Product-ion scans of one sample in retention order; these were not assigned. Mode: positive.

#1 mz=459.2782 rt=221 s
{"mz": [87.0396,87.0531,89.0566,133.0852,177.1097,211.9757,221.1382,266.1537,275.0754,303.8835,375.9970,378.2345,415.2613,459.2811],
 "intensity": [107,107,530,613,193,93,203,103,113,143,133,97,177,1000]}

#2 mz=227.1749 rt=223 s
{"mz": [100.1118,131.0326,155.1187,169.0834,172.1558,180.0123,182.1514,187.0979,189.0014,213.1708,213.1981,214.1796,216.1284,227.1722],
 "intensity": [125,75,92,78,136,89,219,94,78,131,136,108,86,1000]}

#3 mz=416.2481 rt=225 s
{"mz": [89.0550,133.0846,177.1118,195.1163,205.1070,221.1424,263.0823,283.1809,371.2228,372.2331,399.2217,400.2204,401.2213,416.2445],
 "intensity": [137,263,186,52,104,112,47,63,575,108,1000,247,81,944]}

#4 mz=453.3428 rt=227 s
{"mz": [100.1137,182.1555,209.1616,210.1485,211.1468,226.1893,227.1771,326.2750,336.2288,337.2318,435.3271,436.3327,451.2522,453.3431],
 "intensity": [18,56,101,157,20,53,33,36,53,18,177,32,199,1000]}

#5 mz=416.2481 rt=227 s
{"mz": [89.0568,133.0852,164.9798,173.0662,220.0324,233.9785,236.0533,246.1464,267.1524,275.1438,371.2233,399.2151,400.2275,416.2474],
 "intensity": [206,677,117,135,112,112,112,112,121,112,256,740,152,1000]}

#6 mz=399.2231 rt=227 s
{"mz": [89.0576,103.0731,133.0834,147.1003,207.8881,209.1380,221.1367,265.1573,279.0184,316.0276,371.2238,372.2276,373.2380,385.2402],
 "intensity": [171,458,327,299,72,84,90,82,59,61,166,66,64,1000]}

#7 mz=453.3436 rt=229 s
{"mz": [100.1089,182.1520,183.1486,209.1616,210.1452,226.1952,326.2770,327.2826,335.2433,435.3301,437.3369,451.1889,451.2491,453.3416],
 "intensity": [15,38,16,39,45,25,16,12,11,69,17,12,126,1000]}

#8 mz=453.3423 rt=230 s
{"mz": [100.1131,182.1541,183.1590,209.1677,210.1460,211.1493,226.2000,227.1768,326.2844,336.2261,435.3341,436.3304,451.2521,453.3426],
 "intensity": [15,54,21,65,77,21,37,26,26,42,90,39,214,1000]}

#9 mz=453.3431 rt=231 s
{"mz": [100.1106,139.0712,182.1515,209.1660,210.1478,210.1723,211.1516,226.1863,326.2753,336.2263,435.3327,436.3353,451.2493,453.3425],
 "intensity": [32,19,85,86,118,19,51,43,54,36,175,27,256,1000]}

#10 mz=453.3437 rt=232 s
{"mz": [100.1098,182.1536,209.1654,210.1464,211.1522,226.1875,228.1582,326.2794,336.2256,337.2224,435.3351,436.3383,451.2507,453.3434],
 "intensity": [25,71,55,106,32,56,21,53,21,17,91,32,148,1000]}

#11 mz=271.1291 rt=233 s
{"mz": [113.9656,193.0419,201.0066,205.0932,206.9666,209.9584,236.8732,249.1202,271.1289],
 "intensity": [121,37,77,88,54,61,67,84,1000]}

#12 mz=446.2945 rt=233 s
{"mz": [89.0583,103.0735,133.0829,134.0884,175.0305,177.1112,191.1224,297.1908,309.1858,429.2695,430.2704,431.2670,433.1575,446.2960],
 "intensity": [333,210,115,63,53,135,63,97,85,616,107,63,65,1000]}

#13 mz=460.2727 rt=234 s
{"mz": [89.0598,133.0836,177.1125,260.8570,265.1571,300.0616,306.0016,412.2416,415.2438,443.2465,444.2445,445.9845,452.7266,460.2747],
 "intensity": [169,166,131,86,109,93,83,86,125,479,179,96,109,1000]}

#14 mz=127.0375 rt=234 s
{"mz": [81.0681,84.9589,108.0453,109.0241,127.0373],
 "intensity": [67,286,251,64,1000]}

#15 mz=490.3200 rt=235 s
{"mz": [89.0512,103.0737,133.0829,147.1059,177.1075,179.1336,186.9905,254.1570,298.9321,322.1596,416.5111,473.2943,474.3025,490.3239],
 "intensity": [65,177,97,89,117,76,63,86,68,78,94,838,117,1000]}

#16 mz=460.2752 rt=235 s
{"mz": [86.0591,89.0578,133.0816,149.0477,273.8250,327.2168,378.0018,395.1239,415.2549,416.2776,436.2068,443.2426,444.2544,460.2747],
 "intensity": [101,500,156,105,109,122,105,122,386,105,134,1000,193,819]}

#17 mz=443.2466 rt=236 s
{"mz": [89.0597,103.0735,131.0746,133.0833,147.1000,161.0772,177.1118,191.1267,221.1310,323.1938,378.9568,415.2529,429.2673,443.2490],
 "intensity": [361,301,57,370,217,99,146,69,107,55,45,304,1000,53]}

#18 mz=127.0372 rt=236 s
{"mz": [84.9593,102.9679,109.0459,109.0993,127.0389],
 "intensity": [253,47,89,53,1000]}

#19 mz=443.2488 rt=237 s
{"mz": [87.0446,89.0591,90.0603,103.0726,133.0858,147.1002,175.0926,177.1072,200.0421,221.1344,259.0126,415.2549,429.2696,430.2713],
 "intensity": [55,306,55,521,572,193,66,131,59,244,52,218,1000,73]}

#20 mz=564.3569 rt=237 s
{"mz": [89.0562,133.0891,177.1110,239.1494,266.9577,309.1915,372.9902,477.9398,547.3314,548.3186,560.0102,561.3381,562.3030,564.3594],
 "intensity": [235,167,312,61,102,85,63,63,448,148,61,77,87,1000]}

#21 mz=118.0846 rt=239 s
{"mz": [76.0379,98.9870,99.0406,99.9500,105.0311,107.0195,118.0839],
 "intensity": [86,86,89,52,113,110,1000]}

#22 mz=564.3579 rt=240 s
{"mz": [89.0578,103.0730,133.0838,177.1109,265.1621,547.3301,548.3326,564.3590],
 "intensity": [145,38,130,65,27,473,88,1000]}

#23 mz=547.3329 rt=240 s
{"mz": [89.0583,131.0718,133.0840,177.1126,221.1377,265.1633,309.1891,320.9162,353.2219,415.2549,459.2820,503.3066,526.9860,547.3343],
 "intensity": [350,84,438,243,80,91,132,108,77,74,92,92,98,1000]}

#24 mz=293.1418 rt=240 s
{"mz": [98.9885,111.1142,115.0718,149.0191,152.0224,156.0627,161.0830,175.0283,197.0288,233.0034,235.0653,285.1786,291.1148,293.1406],
 "intensity": [115,106,93,137,124,124,128,93,102,115,93,173,102,1000]}

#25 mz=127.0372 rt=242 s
{"mz": [84.9558,109.0251,111.0412,124.9879,127.0355],
 "intensity": [226,109,86,136,1000]}

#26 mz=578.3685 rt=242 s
{"mz": [101.0572,103.0732,132.0708,133.0885,178.1143,253.0684,260.0538,304.1288,331.1382,386.9814,561.3279,562.3453,576.3082,578.3708],
 "intensity": [52,206,48,54,54,50,66,52,48,59,113,175,54,1000]}

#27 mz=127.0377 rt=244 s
{"mz": [81.0398,83.0509,84.9582,102.9527,120.9880,127.0399],
 "intensity": [130,107,183,103,125,1000]}

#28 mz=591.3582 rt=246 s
{"mz": [87.0448,89.0590,133.0834,134.0905,175.1036,177.1104,221.1390,222.1365,265.1636,283.1749,309.1894,353.2134,441.2705,591.3598],
 "intensity": [44,220,357,43,46,224,151,35,54,38,37,39,32,1000]}

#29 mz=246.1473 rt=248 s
{"mz": [97.0613,151.0539,164.0288,205.1345,218.0374,219.1391,224.1366,226.9986,228.1373,229.1310,231.8060,237.1440,238.1411,246.1486],
 "intensity": [9,15,14,18,13,19,9,10,32,18,18,106,17,1000]}

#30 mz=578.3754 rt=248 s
{"mz": [89.0582,104.0770,133.0799,177.1050,274.9770,345.0151,497.0918,521.1664,547.1432,553.9453,561.3527,562.3445,563.3552,578.3743],
 "intensity": [219,75,80,75,75,72,94,112,75,72,243,160,80,1000]}

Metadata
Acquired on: maXis
Sample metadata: method: maXis; run type: blank
Title: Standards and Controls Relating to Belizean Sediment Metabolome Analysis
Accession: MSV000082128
